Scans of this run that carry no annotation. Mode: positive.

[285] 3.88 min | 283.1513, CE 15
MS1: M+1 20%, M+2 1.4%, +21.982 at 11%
114.046=126
121.066=138
127.056=117
147.043=237
147.115=114
153.022=111
161.095=120
165.054=999
166.059=246
181.075=155
183.063=114
205.084=105
243.112=105
271.726=220

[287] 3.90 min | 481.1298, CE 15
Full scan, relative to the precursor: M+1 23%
276.095=59
288.095=52
305.099=999
305.139=72
306.102=217
307.116=231
319.796=50
321.170=44
375.680=43
437.139=54
465.134=153
465.142=95
466.132=49
478.313=63

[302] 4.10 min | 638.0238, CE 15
112.088=319
115.086=333
116.073=273
117.067=327
127.085=325
141.102=411
145.061=999
159.114=310
183.148=333
214.083=686
232.093=303
313.149=281
543.324=724
632.015=310

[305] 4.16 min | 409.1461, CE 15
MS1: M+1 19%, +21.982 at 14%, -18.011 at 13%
121.066=982
121.100=576
135.082=762
137.962=626
179.017=863
182.000=610
226.122=593
230.088=779
233.114=880
235.094=576
237.110=593
287.101=999
295.204=660
393.152=643

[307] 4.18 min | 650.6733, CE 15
198.103=217
293.105=208
357.759=214
390.673=263
402.858=459
424.883=263
546.907=217
640.678=434
641.335=419
643.006=243
644.691=375
647.349=254
648.858=235
650.671=999

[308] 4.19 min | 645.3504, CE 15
125.966=76
133.063=71
167.001=69
287.049=72
330.984=72
412.037=84
439.895=103
448.378=74
458.093=91
575.711=88
591.800=83
615.342=93
639.355=91
645.351=999

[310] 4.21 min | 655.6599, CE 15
136.006=294
257.082=275
293.108=392
297.980=745
317.958=405
365.157=288
381.024=503
468.078=999
469.080=595
479.226=333
590.103=379
609.652=281
632.794=281
645.643=275

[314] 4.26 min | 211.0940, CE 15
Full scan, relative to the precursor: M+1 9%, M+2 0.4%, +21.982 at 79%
115.056=472
124.086=583
127.931=472
131.974=638
135.116=461
149.060=833
151.907=416
153.153=999
165.072=416
171.013=527
181.050=583
185.132=527
194.081=943
211.096=611

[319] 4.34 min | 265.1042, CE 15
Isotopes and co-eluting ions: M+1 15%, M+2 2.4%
115.056=373
122.976=559
124.007=972
130.047=439
136.078=466
156.890=999
160.078=386
165.053=599
181.021=344
193.097=466
195.087=399
223.070=493
224.097=599
254.108=360

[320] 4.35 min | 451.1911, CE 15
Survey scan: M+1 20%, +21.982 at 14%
108.081=298
123.046=291
169.100=270
246.063=504
259.170=270
276.865=355
277.135=371
277.140=999
279.158=301
279.747=305
315.127=883
375.355=355
411.191=270
413.265=426

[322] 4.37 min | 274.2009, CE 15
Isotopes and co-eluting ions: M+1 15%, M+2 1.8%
132.091=201
132.903=247
144.100=999
149.094=201
167.915=198
173.221=188
192.171=188
193.054=309
212.891=239
231.294=255
239.893=264
254.001=235
259.164=209
261.711=239

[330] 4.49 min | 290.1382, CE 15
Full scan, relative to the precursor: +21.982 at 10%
124.007=239
124.037=74
151.048=999
152.032=348
169.059=318
179.074=76
180.067=71
185.023=178
203.070=95
206.083=121
248.128=85
265.122=263
276.120=508
277.122=80

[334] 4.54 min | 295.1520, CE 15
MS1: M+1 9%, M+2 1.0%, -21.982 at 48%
129.067=476
131.082=534
133.066=360
150.128=581
154.064=662
156.067=383
160.125=511
168.093=465
169.089=383
184.098=407
198.081=616
203.083=999
235.974=755
246.083=639

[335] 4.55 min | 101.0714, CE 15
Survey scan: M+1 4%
100.155=999

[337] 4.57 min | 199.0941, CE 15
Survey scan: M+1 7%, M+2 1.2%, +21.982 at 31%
103.970=357
109.961=337
116.990=326
126.044=369
126.936=314
146.104=293
149.831=999
153.057=337
154.034=293
164.180=434
173.899=478
177.859=391
182.061=434
195.207=348

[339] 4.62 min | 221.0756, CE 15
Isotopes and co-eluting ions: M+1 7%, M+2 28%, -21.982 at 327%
107.088=611
125.096=807
128.871=442
143.087=461
147.092=519
151.113=595
153.909=442
157.104=596
160.022=634
160.090=999
161.098=495
176.147=807
177.163=518
192.048=461

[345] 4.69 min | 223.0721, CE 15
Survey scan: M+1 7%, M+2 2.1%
110.976=543
112.009=438
112.074=999
119.061=333
141.959=368
144.080=453
147.041=614
147.078=561
151.051=403
157.833=386
160.989=403
168.076=421
169.090=561
184.073=368

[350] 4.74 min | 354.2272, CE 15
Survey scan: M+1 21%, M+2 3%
117.073=464
126.054=518
134.943=464
144.078=892
151.054=731
196.044=535
208.003=589
214.889=606
235.833=535
265.814=999
294.904=535
325.157=553
338.073=535
340.137=660

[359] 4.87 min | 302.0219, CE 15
113.039=322
128.872=390
139.053=667
152.064=317
159.010=311
167.072=543
173.013=464
190.087=300
229.031=283
230.034=487
230.042=334
238.052=441
258.029=999
268.057=413

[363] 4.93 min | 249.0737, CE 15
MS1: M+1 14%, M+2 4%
120.083=130
132.902=163
132.907=214
133.901=117
134.902=109
149.909=999
151.918=94
151.923=100
167.919=202
168.924=137
173.057=96
184.946=106
190.934=448
215.145=103

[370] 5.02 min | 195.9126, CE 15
109.994=333
112.970=430
113.965=392
116.927=646
117.960=372
133.957=484
139.123=431
151.051=372
154.064=431
155.085=999
156.094=489
170.973=353
182.086=744

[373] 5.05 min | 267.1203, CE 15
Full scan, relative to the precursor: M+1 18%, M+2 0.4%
118.917=115
132.905=127
138.093=164
139.022=111
148.923=144
150.035=148
153.054=148
158.176=119
162.093=148
168.922=304
168.931=180
174.900=123
231.951=140
267.121=999

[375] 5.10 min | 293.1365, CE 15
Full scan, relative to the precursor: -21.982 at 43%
131.989=490
133.062=440
133.103=999
145.064=542
164.206=626
170.990=423
173.130=542
178.026=508
201.067=474
210.095=474
213.964=508
219.113=423
236.109=542
262.075=423

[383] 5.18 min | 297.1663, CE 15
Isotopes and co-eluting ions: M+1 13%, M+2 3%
110.074=518
118.921=500
119.029=999
134.106=571
134.990=535
144.013=482
147.997=571
148.925=606
167.919=963
182.113=660
184.014=500
193.092=767
196.980=678
221.048=482

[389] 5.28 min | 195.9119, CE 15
108.055=810
108.082=405
113.962=449
121.029=999
133.102=486
136.969=428
138.953=810
142.910=450
148.000=405
151.058=432
155.086=405
162.936=621
167.073=864
168.086=621

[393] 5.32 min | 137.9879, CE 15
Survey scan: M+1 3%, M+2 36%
129.307=999
131.221=500

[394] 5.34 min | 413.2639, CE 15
108.085=533
117.072=537
153.059=870
161.106=518
170.090=555
186.025=999
199.067=592
236.013=833
236.137=537
237.146=629
279.216=574
292.061=666
298.087=777
375.110=574

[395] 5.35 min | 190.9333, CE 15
105.072=563
110.105=640
116.932=402
118.036=999
119.052=615
129.068=384
136.045=384
145.100=384
147.081=461
148.098=558
149.109=410
158.112=435

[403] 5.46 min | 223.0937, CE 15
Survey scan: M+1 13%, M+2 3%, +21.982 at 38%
115.052=872
115.056=585
116.050=233
116.059=999
144.058=525
153.100=215
153.911=267
163.015=258
163.112=276
165.071=267
167.086=215
168.924=207
172.910=456
174.902=267

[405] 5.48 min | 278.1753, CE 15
104.998=256
108.993=244
133.912=505
138.983=244
147.045=250
151.923=370
167.918=286
171.036=262
173.048=266
195.069=999
201.046=713
202.048=305
221.049=268
267.284=268

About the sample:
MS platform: Waters SYNAPT G2-S
